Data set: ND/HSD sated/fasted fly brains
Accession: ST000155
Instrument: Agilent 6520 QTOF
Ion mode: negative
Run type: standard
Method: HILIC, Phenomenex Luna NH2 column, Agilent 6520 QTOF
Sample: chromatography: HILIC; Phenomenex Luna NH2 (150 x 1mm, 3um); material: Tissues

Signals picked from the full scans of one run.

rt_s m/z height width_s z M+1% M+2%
1826 270.885 1.3e3 7 - - -
1826 196.904 9.0e2 37 - - -
1826 594.775 7.7e2 60 - - -
1826 116.961 6.2e2 18 - - -
1826 330.849 5.4e2 31 - - -
1827 372.863 7.1e2 14 - - -
1827 129.092 6.7e2 16 - - -
1827 417.072 5.9e2 31 - - -
1828 1031.981 7.2e2 43 - - -
1829 958.964 8.4e2 6 - - -
1830 353.858 7.3e2 71 - - -
1830 325.020 6.0e2 13 - - -
1831 312.986 7.9e2 26 - - -
1831 311.906 7.5e2 8 - - -
1833 235.184 7.4e2 12 - - -
1834 475.841 9.2e2 48 - - -
1834 209.067 7.6e2 39 - - -
1839 413.823 5.4e2 18 - - -
1841 414.866 8.7e2 5 - - -
1842 287.911 9.8e2 16 - - -
1842 114.926 5.9e2 45 - - -
1843 325.015 6.4e2 11 - - -
1843 371.870 6.1e2 17 - - -
1843 365.888 5.6e2 13 - - -
1844 294.891 1.3e3 28 - - -
1844 807.993 6.4e2 45 - - -
1844 195.034 5.8e2 17 - - -
1844 209.936 5.7e2 8 - - -
1845 366.884 1.0e3 42 - - -
1845 398.864 8.0e2 31 - - -
1846 395.871 7.1e2 8 - - -
1846 212.916 5.6e2 12 - - -
1847 435.084 9.7e2 26 - - -
1849 209.066 7.5e2 11 - - -
1850 706.995 8.1e2 24 - - -
1850 473.843 6.5e2 25 - - -
1850 1031.984 6.5e2 28 - - -
1851 414.869 8.3e2 35 - - -
1851 194.903 7.2e2 16 - - -
1851 209.069 6.2e2 11 - - -
1852 325.018 6.1e2 25 - - -
1852 293.177 5.8e2 36 - - -
1852 137.936 5.5e2 28 - - -
1853 457.831 5.8e2 9 - - -
1853 275.105 5.7e2 32 - - -
1854 227.202 7.2e2 23 - - -
1854 606.002 6.1e2 6 - - -
1855 261.056 6.4e2 10 - - -
1856 456.831 9.7e2 111 - - -
1856 371.866 6.0e2 15 - - -
1857 312.899 8.7e2 12 - - -
1858 312.988 5.6e2 10 - - -
1859 395.868 8.0e2 50 - - -
1859 366.889 7.2e2 8 - - -
1859 413.824 6.7e2 22 - - -
1861 177.041 1.4e3 32 - - -
1861 253.020 9.0e2 5 - - -
1861 476.835 5.8e2 10 - - -
1863 435.082 8.7e2 16 - - -
1863 536.808 5.6e2 5 - - -
1864 209.936 7.3e2 13 - - -
1866 312.903 7.0e2 14 - - -
1873 435.089 7.7e2 8 - - -
1873 261.057 5.7e2 8 - - -
1874 258.923 1.3e3 27 - - -
1875 706.989 6.3e2 9 - - -
1876 311.903 9.3e2 24 - - -
1876 330.991 5.9e2 14 - - -
1877 209.069 6.9e2 24 - - -
1878 177.044 7.6e2 10 - - -
1879 398.859 6.6e2 21 - - -
1881 371.865 6.4e2 13 - - -
1882 112.985 6.4e2 8 - - -
1882 199.171 6.4e2 32 - - -
1883 285.047 1.5e3 164 - - -
1883 114.926 7.1e2 36 - - -
1883 261.061 6.8e2 10 - - -
1883 173.077 6.6e2 38 - - -
1884 285.099 1.7e3 101 - - -
1884 270.882 1.6e3 75 - - -
1884 249.021 1.3e3 14 - - -
1884 196.904 9.8e2 20 - - -
1884 413.824 7.0e2 8 - - -
1884 168.963 6.8e2 25 - - -
1884 152.931 6.7e2 15 - - -
1885 120.038 9.9e2 29 - - -
1885 311.900 8.7e2 15 - - -
1885 330.986 5.6e2 12 - - -
1886 294.890 1.3e3 45 - - -
1886 287.912 1.2e3 62 - - -
1886 194.906 1.2e3 22 - - -
1886 366.886 1.1e3 119 - - -
1886 212.913 9.8e2 12 - - -
1886 475.845 9.2e2 13 - - -
1886 293.173 7.1e2 20 - - -
1886 312.987 6.6e2 17 - - -
1886 290.907 5.8e2 25 - - -
1887 345.009 6.1e2 18 - - -
1887 195.036 5.8e2 17 - - -
1889 171.139 1.1e3 64 - - -
